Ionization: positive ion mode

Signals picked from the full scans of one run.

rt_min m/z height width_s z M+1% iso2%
2.63 383.898 8.7e3 2 - - -
2.63 592.812 8.5e3 2 2 63 -
2.63 593.189 7.8e3 2 - - -
2.63 566.052 6.6e3 2 - - -
2.63 646.773 6.3e3 2 - - -
2.63 677.933 6.2e3 3 - - -
2.63 475.988 5.7e3 2 - - -
2.63 646.636 5.4e3 2 - - -
2.63 948.093 5.0e3 2 - - -
2.63 565.929 4.9e3 2 - - -
2.63 523.678 4.7e3 2 - - -
2.63 863.424 4.7e3 2 - - -
2.63 177.139 4.5e3 5 - - -
2.63 357.248 4.3e3 2 - - -
2.63 450.597 4.2e3 2 - - -
2.63 502.871 4.1e3 1 - - -
2.63 646.918 3.7e3 2 - - -
2.64 677.783 1.3e4 2 - - -
2.64 592.941 1.2e4 2 - - -
2.64 790.076 1.1e4 2 - - -
2.64 507.935 7.7e3 2 3 65 -
2.64 508.104 7.7e3 2 - - -
2.64 483.936 6.0e3 2 - - -
2.64 790.740 5.1e3 2 - - -
2.64 507.771 4.7e3 2 - - -
2.64 435.515 4.5e3 1 - - -
2.64 740.373 4.4e3 2 - - -
2.64 320.125 4.1e3 2 - - -
2.64 363.205 4.1e3 2 - - -
2.64 390.603 2.8e4 2 - - -
2.64 391.007 2.3e4 2 - - -
2.64 488.004 1.9e4 2 2 59 -
2.64 488.249 1.8e4 3 - - -
2.64 325.839 1.3e4 2 - - -
2.64 391.208 9.6e3 2 - - -
2.64 326.009 8.8e3 1 - - -
2.64 246.170 8.4e3 2 - - -
2.64 725.400 5.6e3 2 2 73 -
2.64 488.753 5.3e3 2 - - -
2.64 740.228 4.3e3 2 - - -
2.65 325.670 1.2e4 2 - - -
2.65 190.089 1.1e4 2 - - -
2.65 218.151 6.1e3 4 - - -
2.65 366.901 5.9e3 2 - - -
2.65 118.122 5.8e3 3 - - -
2.65 650.333 5.5e3 2 3 111 -
2.65 452.265 5.0e3 2 - - -
2.65 208.944 4.3e3 37 - - -
2.65 177.953 7.0e3 48 - - -
2.66 388.253 2.8e4 2 1 16 -
2.66 495.091 2.4e4 2 3 53 -
2.66 741.880 1.8e4 2 2 134 -
2.66 594.512 1.8e4 2 - - -
2.66 371.226 1.6e4 2 1 18 -
2.66 494.927 1.4e4 2 3 139 -
2.66 601.498 1.2e4 2 - - -
2.66 728.045 9.8e3 3 3 66 -
2.66 601.698 8.7e3 2 - - -
2.66 727.872 8.4e3 2 3 111 -
2.66 751.619 7.7e3 3 2 51 -
2.66 751.871 6.4e3 2 - - -
2.66 601.899 6.0e3 3 - - -
2.66 624.183 5.8e3 3 - - -
2.66 118.065 5.4e3 5 - - -
2.66 362.239 4.4e3 2 - - -
2.66 751.370 4.3e3 2 - - -
2.66 989.165 4.1e3 2 3 95 -
2.66 409.185 4.1e3 2 - - -
2.66 624.039 3.7e3 3 - - -
2.67 706.653 2.8e4 3 - - -
2.67 705.800 2.7e4 2 1 44 -
2.67 988.112 1.9e4 2 - - -
2.67 823.264 1.9e4 2 - - -
2.67 988.317 1.8e4 2 - - -
2.67 987.907 1.4e4 2 1 34 -
2.67 255.942 1.3e4 3 - - -
2.67 711.514 1.1e4 3 - - -
2.67 711.359 8.4e3 2 - - -
2.67 988.710 7.6e3 2 - - -
2.67 995.692 6.9e3 2 - - -
2.67 601.294 6.8e3 3 1 30 -
2.67 549.516 6.3e3 2 - - -
2.67 571.500 5.4e3 2 - - -
2.67 638.301 5.4e3 3 - - -
2.67 549.628 5.2e3 2 - - -
2.67 480.907 4.4e3 2 3 93 -
2.67 360.935 4.2e3 2 - - -
2.67 706.664 2.7e4 3 - - -
2.67 824.262 1.7e4 3 - - -
2.67 618.452 1.4e4 2 - - -
2.67 829.922 1.3e4 2 3 84 -
2.67 988.510 1.2e4 3 - - -
2.67 699.350 1.0e4 2 - - -
2.67 829.754 1.0e4 2 3 129 -
2.67 711.644 9.6e3 3 - - -
2.67 618.582 7.6e3 1 - - -
2.67 711.797 7.6e3 2 - - -
2.67 711.938 6.5e3 2 - - -
2.67 995.903 6.4e3 2 - - -
2.67 995.500 5.1e3 2 1 44 -
2.67 987.705 5.0e3 2 - - -
2.67 667.347 4.4e3 2 - - -
2.67 657.345 3.8e3 2 - - -
2.67 827.260 3.7e3 2 3 85 -
2.68 711.655 9.7e3 2 - - -
2.68 687.318 7.6e3 2 2 74 -
2.68 699.101 7.2e3 2 2 106 -
2.68 624.469 4.5e3 2 - - -
2.68 699.854 4.1e3 2 - - -
2.68 577.353 6.4e3 2 - - -
2.68 691.662 4.9e3 2 3 88 -
2.68 336.195 3.9e3 2 - - -
2.69 543.615 2.5e4 2 3 84 -
2.69 272.186 2.1e4 2 - - -
2.69 450.500 1.5e4 3 - - -
2.69 215.125 1.3e4 4 - - -
2.69 377.145 9.1e3 2 - - -
2.69 605.309 6.4e3 2 2 67 -
2.69 599.997 6.3e3 3 3 97 -
2.69 399.125 5.0e3 2 - - -
2.69 814.913 4.1e3 2 2 79 -
2.69 617.363 2.0e4 2 - - -
2.69 904.628 1.1e4 2 - - -
2.69 421.480 7.8e3 2 - - -
2.69 450.751 7.8e3 3 - - -
2.69 904.426 6.6e3 2 1 63 -
2.69 273.951 6.1e3 3 - - -
2.69 328.156 5.7e3 1 - - -
2.69 417.701 4.8e3 2 - - -
2.69 689.358 4.6e3 2 - - -
2.69 627.297 4.1e3 3 - - -
2.69 561.635 3.7e3 2 - - -
2.70 830.203 2.6e4 2 - - -
2.70 830.002 1.7e4 2 1 51 -
2.70 787.879 1.2e4 2 - - -
2.70 759.965 1.2e4 2 - - -
2.70 904.826 1.1e4 3 - - -
2.70 629.906 9.3e3 2 - - -
2.70 421.228 9.2e3 2 - - -
2.70 837.986 7.5e3 2 - - -
2.70 783.375 6.2e3 2 - - -
2.70 789.381 6.0e3 2 1 32 -
2.70 688.734 5.5e3 2 - - -
2.70 838.189 5.0e3 3 - - -
2.70 774.770 4.4e3 3 - - -
2.70 834.588 3.9e3 2 - - -
2.70 793.182 2.8e4 2 - - -
2.70 793.383 2.6e4 2 - - -
2.70 830.598 2.3e4 2 - - -
2.70 792.983 2.0e4 2 1 32 -
2.70 506.624 1.9e4 2 3 78 -
2.70 630.098 1.9e4 2 - - -
2.70 638.972 1.9e4 3 - - -
2.70 958.450 1.8e4 3 1 13 -
2.70 787.120 1.8e4 2 2 137 -
2.70 630.300 1.6e4 2 - - -
2.70 957.449 1.6e4 2 - - -
2.70 793.590 1.6e4 2 - - -
2.70 830.800 1.5e4 3 - - -
2.70 953.962 1.5e4 3 - - -
2.70 915.196 1.4e4 2 2 82 -
2.70 915.455 1.4e4 2 - - -
2.70 688.338 1.3e4 2 - - -
2.70 147.091 1.3e4 4 - - -
2.70 991.225 1.2e4 2 2 67 -
2.70 967.437 1.2e4 2 - - -
2.70 770.946 1.1e4 2 - - -
2.70 774.553 1.1e4 2 - - -
2.70 793.784 1.1e4 2 - - -
2.70 963.441 1.0e4 2 - - -
2.70 990.978 1.0e4 2 2 97 -
2.70 638.638 9.4e3 2 - - -
2.70 873.178 9.4e3 2 2 84 -
2.70 905.020 9.1e3 2 - - -
2.70 771.155 8.8e3 3 - - -
2.70 630.498 8.6e3 2 - - -
2.70 963.200 8.5e3 1 2 113 -
2.70 773.754 7.9e3 2 - - -
2.70 770.417 7.7e3 2 3 100 -
2.70 494.289 7.4e3 2 - - -
2.70 915.949 7.4e3 2 - - -
2.70 800.971 7.3e3 2 - - -
2.70 905.227 7.2e3 3 - - -
2.70 763.976 7.2e3 2 - - -
2.70 796.852 7.1e3 2 - - -
2.70 783.630 7.1e3 2 - - -
2.70 797.106 6.6e3 2 - - -
2.70 859.917 6.5e3 2 2 93 -
2.70 789.581 6.4e3 3 - - -
2.70 789.988 5.9e3 2 - - -
2.70 781.936 5.6e3 2 - - -
2.70 800.771 5.6e3 2 - - -
2.70 781.538 5.5e3 2 - - -
2.70 837.787 5.4e3 2 - - -
2.70 966.931 5.3e3 2 - - -
2.70 637.688 5.2e3 2 - - -
2.70 781.740 5.0e3 2 - - -
2.70 771.357 4.9e3 2 - - -
2.70 770.161 4.7e3 3 - - -
2.70 872.929 4.6e3 2 - - -
2.70 769.971 4.6e3 2 - - -
2.70 687.942 4.5e3 2 - - -
2.70 860.669 4.2e3 2 - - -
2.70 637.895 4.2e3 1 - - -
2.70 869.686 4.0e3 2 - - -
2.70 826.795 3.8e3 2 - - -
2.70 504.585 3.7e3 3 3 84 -
2.71 638.805 1.9e4 2 3 70 -
2.71 763.365 1.8e4 3 - - -
2.71 774.146 1.7e4 3 - - -
2.71 763.566 1.6e4 2 - - -
2.71 774.351 1.5e4 2 - - -
2.71 953.703 1.4e4 2 2 112 -
2.71 967.181 1.3e4 2 2 72 -
2.71 873.428 1.2e4 2 - - -
2.71 755.369 1.2e4 3 - - -
2.71 763.763 1.1e4 2 - - -
2.71 688.543 1.1e4 2 - - -
2.71 755.572 1.1e4 3 - - -
2.71 329.527 9.1e3 2 - - -
2.71 954.449 8.1e3 2 - - -
2.71 789.780 6.8e3 3 - - -
2.71 762.969 6.8e3 3 - - -
2.71 330.203 6.3e3 2 - - -
2.71 953.456 6.2e3 2 - - -
2.71 769.753 6.1e3 2 - - -
2.71 914.946 6.1e3 2 - - -
2.71 769.552 5.6e3 2 - - -
2.71 770.554 4.8e3 2 - - -
2.71 645.132 4.7e3 2 3 91 -
2.71 769.352 4.5e3 2 - - -
2.71 976.923 4.4e3 2 - - -
2.71 831.196 3.9e3 3 - - -
2.71 342.174 3.9e3 2 - - -
2.71 541.225 8.9e3 2 1 28 -
2.71 755.764 8.2e3 2 - - -
2.71 762.958 7.7e3 2 - - -
2.71 755.166 7.4e3 2 - - -
2.71 651.314 5.7e3 3 - - -
2.71 790.180 4.1e3 3 - - -
2.71 801.179 3.8e3 2 - - -
2.71 944.204 3.8e3 2 - - -
2.72 749.375 2.5e4 2 1 9 -
2.72 749.121 1.8e4 2 2 122 -
2.72 640.327 1.7e4 3 2 60 -
2.72 486.586 1.2e4 2 3 53 -
2.72 583.703 1.0e4 2 - - -
2.72 486.758 9.9e3 2 - - -
2.72 583.901 9.2e3 2 - - -
2.72 583.504 7.6e3 2 - - -
2.72 662.309 7.4e3 3 2 72 -
2.72 486.415 7.3e3 3 2 89 -
2.72 750.134 6.2e3 3 - - -
2.72 998.822 5.3e3 2 - - -
2.72 584.107 4.7e3 2 - - -
2.72 943.970 4.5e3 3 - - -
2.72 999.154 4.4e3 2 - - -
2.72 511.758 2.0e4 2 - - -
2.72 511.509 1.6e4 2 2 76 -
2.72 682.009 1.1e4 2 3 65 -
2.72 573.304 7.1e3 2 2 63 -
2.72 553.293 6.9e3 2 - - -
2.72 521.246 4.9e3 2 - - -
2.72 553.089 4.6e3 2 - - -
2.72 525.243 4.1e3 3 2 65 -
2.72 516.309 3.7e3 2 - - -
2.73 517.260 9.5e3 3 2 55 -
2.73 495.282 5.7e3 2 2 64 -
2.73 927.332 3.9e3 1 - - -
2.73 622.802 1.0e4 2 2 61 -
2.73 491.932 7.5e3 3 3 79 -
2.73 167.549 4.9e3 59 - - -
2.73 421.751 4.1e3 2 2 50 -
2.74 637.313 1.2e4 2 3 92 -
2.74 414.221 6.9e3 2 - - -
2.74 487.725 5.0e3 2 - - -
2.74 394.874 4.4e3 2 - - -
2.74 620.322 3.8e3 2 - - -
2.74 478.487 2.8e4 2 - - -
2.74 478.236 2.8e4 2 2 62 -
2.74 400.584 9.0e3 2 3 70 -
2.74 478.988 7.4e3 2 - - -
2.75 717.705 2.4e4 2 3 104 -
2.75 506.272 2.0e4 3 2 68 -
2.75 506.523 1.8e4 2 - - -
2.75 548.272 1.4e4 2 2 39 -
2.75 431.627 1.2e4 2 - - -
2.75 438.816 9.7e3 3 - - -
2.75 548.521 9.4e3 2 2 38 -
2.75 438.618 8.1e3 2 - - -
2.75 730.352 5.7e3 2 3 111 -
2.75 507.021 5.4e3 2 - - -
2.75 431.432 2.2e4 2 - - -
2.75 300.198 1.5e4 3 2 38 -
2.75 415.253 1.0e4 2 - - -
2.75 694.867 7.6e3 2 2 78 -
2.75 433.281 6.5e3 2 - - -
2.75 439.021 5.8e3 2 - - -
2.75 534.287 5.1e3 2 2 66 -
2.75 427.828 3.8e3 2 - - -
2.75 557.755 3.8e3 2 - - -
2.75 526.259 3.7e3 3 3 110 -
2.76 788.885 9.6e3 2 2 78 -
2.76 360.237 8.7e3 2 - - -
2.76 305.182 7.7e3 2 - - -
2.76 534.536 6.1e3 2 - - -
2.76 427.634 4.0e3 2 - - -
2.77 343.129 9.6e3 2 - - -
2.77 456.237 9.0e3 2 2 57 -
2.77 456.487 8.0e3 2 - - -
2.77 492.652 7.7e3 2 - - -
2.77 218.974 5.1e3 17 - - -
2.77 680.360 4.4e3 2 - - -
2.78 248.220 1.9e4 3 - - -
2.78 416.199 1.0e4 2 2 41 -
2.78 492.851 6.9e3 2 - - -
2.78 118.122 6.4e3 9 - - -
2.78 492.446 6.2e3 2 - - -
2.78 793.439 5.9e3 2 - - -
2.78 615.561 5.4e3 2 - - -
2.78 583.307 5.3e3 3 3 60 -
2.78 442.925 4.9e3 3 2 72 -
2.78 356.686 4.5e3 2 2 39 -
2.78 248.223 2.3e4 2 - - -
2.78 273.955 6.7e3 13 - - -
2.78 615.308 4.1e3 3 2 97 -
2.78 608.303 3.9e3 3 - - -
2.78 882.568 3.8e3 2 - - -
2.78 443.830 3.8e3 2 - - -
2.79 441.786 5.3e3 2 2 56 -
2.79 290.941 5.6e3 2 - - -
2.79 481.497 5.4e3 2 - - -
2.79 236.995 5.3e3 3 - - -
2.79 328.221 4.3e3 2 - - -
2.80 481.750 5.9e3 2 - - -
2.80 245.135 5.3e3 2 - - -
2.80 409.197 8.8e3 2 3 69 -
2.80 126.990 5.1e3 8 - - -
2.80 640.142 3.7e3 2 - - -
2.81 218.151 6.8e3 8 - - -
2.81 290.945 6.0e3 63 - - -
2.81 443.604 5.4e3 2 - - -
2.81 384.533 4.4e3 2 3 68 -
2.81 640.338 4.1e3 2 - - -
2.82 578.306 1.6e4 2 3 97 -
2.82 434.232 7.7e3 2 - - -
2.82 429.478 4.4e3 1 - - -
2.82 433.985 8.5e3 1 - - -
2.82 695.039 6.3e3 2 3 113 -
2.82 469.257 4.2e3 3 - - -
2.82 429.733 3.8e3 2 - - -
2.83 126.992 5.1e3 5 - - -
2.84 476.305 2.7e4 2 1 19 -
2.84 481.264 2.0e4 2 1 24 -
2.84 165.045 7.5e3 35 - - -
2.84 459.279 5.5e3 2 - - -
2.84 498.943 4.0e3 2 3 79 -
2.84 539.787 4.7e3 3 2 49 -
2.84 104.008 3.8e3 60 - - -
2.85 307.482 8.9e3 3 1 24 -
2.85 461.198 8.0e3 2 - - -
2.85 431.998 4.1e3 3 - - -
2.85 602.315 3.7e3 3 - - -
2.86 185.023 5.3e3 9 - - -
2.86 565.603 2.6e4 2 3 83 -
2.86 538.532 1.1e4 2 - - -
2.86 538.278 8.8e3 2 2 73 -
2.86 554.265 5.4e3 2 3 67 -
2.86 433.943 4.8e3 2 2 44 -
2.86 434.196 3.8e3 2 - - -
2.87 491.252 5.0e3 2 - - -
2.87 594.615 4.8e3 2 3 94 -
2.87 474.911 1.2e4 3 3 69 -
2.87 402.938 1.1e4 2 - - -
2.87 469.501 1.0e4 2 2 55 -
2.87 536.920 7.9e3 3 3 57 -
2.88 402.690 1.3e4 2 2 43 -
2.88 785.391 9.7e3 2 2 87 -
2.88 469.755 9.4e3 3 - - -
2.88 536.578 8.8e3 2 3 100 -
2.88 625.666 4.7e3 3 3 86 -
2.88 604.657 4.1e3 3 3 112 -
2.89 393.952 1.6e4 3 - - -
2.89 416.245 7.4e3 4 1 26 -
2.90 502.264 1.5e4 2 2 61 -
2.90 502.514 1.4e4 2 - - -
2.90 669.350 6.6e3 2 3 82 -
2.90 681.378 5.6e3 2 2 75 -
2.90 169.045 4.3e3 123 - - -
2.90 513.599 4.1e3 2 3 80 -
2.90 503.013 4.0e3 2 - - -
2.91 224.072 6.7e3 3 - - -
2.91 218.151 6.6e3 8 - - -
2.91 407.458 5.5e3 2 - - -
2.91 407.707 5.1e3 2 - - -
2.91 445.008 3.7e3 2 - - -
2.91 520.331 2.0e4 2 - - -
2.91 525.285 1.4e4 2 - - -
2.92 331.650 5.9e3 2 - - -
2.93 169.045 4.3e3 123 - - -
